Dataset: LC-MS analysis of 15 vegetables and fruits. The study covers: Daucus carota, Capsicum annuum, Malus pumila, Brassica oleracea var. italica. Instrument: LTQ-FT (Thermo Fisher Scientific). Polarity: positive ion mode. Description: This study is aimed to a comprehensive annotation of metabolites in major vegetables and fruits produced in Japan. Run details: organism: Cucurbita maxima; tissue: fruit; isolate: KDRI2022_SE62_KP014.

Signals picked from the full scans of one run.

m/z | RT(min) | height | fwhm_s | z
613.686 | 39.28 | 1.9e4 | 60 | -
674.481 | 39.28 | 1.6e4 | 31 | -
254.104 | 39.28 | 1.2e4 | 18 | -
962.242 | 39.28 | 1.2e4 | 139 | -
409.126 | 39.28 | 7.5e3 | 14 | -
747.086 | 39.33 | 1.6e4 | 115 | -
839.164 | 39.33 | 6.3e3 | 45 | -
541.189 | 39.39 | 4.7e4 | 20 | 1
462.190 | 39.39 | 1.1e4 | 20 | -
757.217 | 39.46 | 4.8e4 | 17 | 1
564.265 | 39.46 | 3.3e4 | 17 | -
380.227 | 39.46 | 9.2e3 | 17 | -
483.195 | 39.46 | 6.8e3 | 25 | -
680.222 | 39.55 | 2.7e4 | 12 | -
907.372 | 39.61 | 3.9e4 | 13 | -
640.280 | 39.61 | 3.7e4 | 16 | -
787.227 | 39.61 | 3.1e4 | 18 | -
605.244 | 39.61 | 2.5e4 | 20 | 1
688.206 | 39.66 | 1.4e4 | 16 | -
359.169 | 39.72 | 2.8e4 | 22 | -
377.160 | 39.72 | 1.3e4 | 23 | -
629.253 | 39.81 | 1.3e4 | 28 | -
456.214 | 39.81 | 1.3e4 | 20 | -
741.402 | 39.81 | 1.1e4 | 23 | -
333.299 | 39.81 | 5.1e3 | 90 | -
395.170 | 39.92 | 3.3e4 | 27 | -
675.322 | 39.92 | 9.3e3 | 37 | -
674.091 | 39.92 | 7.5e3 | 29 | -
674.277 | 39.92 | 4.7e3 | 28 | -
279.159 | 39.92 | 3.7e3 | 143 | -
615.225 | 39.99 | 4.9e4 | 23 | -
593.243 | 39.99 | 4.4e4 | 23 | 1
631.198 | 39.99 | 3.4e4 | 23 | 1
638.302 | 39.99 | 3.1e4 | 19 | -
646.155 | 39.99 | 1.9e4 | 27 | 1
637.209 | 39.99 | 1.2e4 | 23 | -
636.284 | 39.99 | 1.1e4 | 19 | -
557.220 | 39.99 | 7.6e3 | 55 | -
528.235 | 39.99 | 7.0e3 | 28 | -
266.233 | 39.99 | 3.0e3 | 98 | -
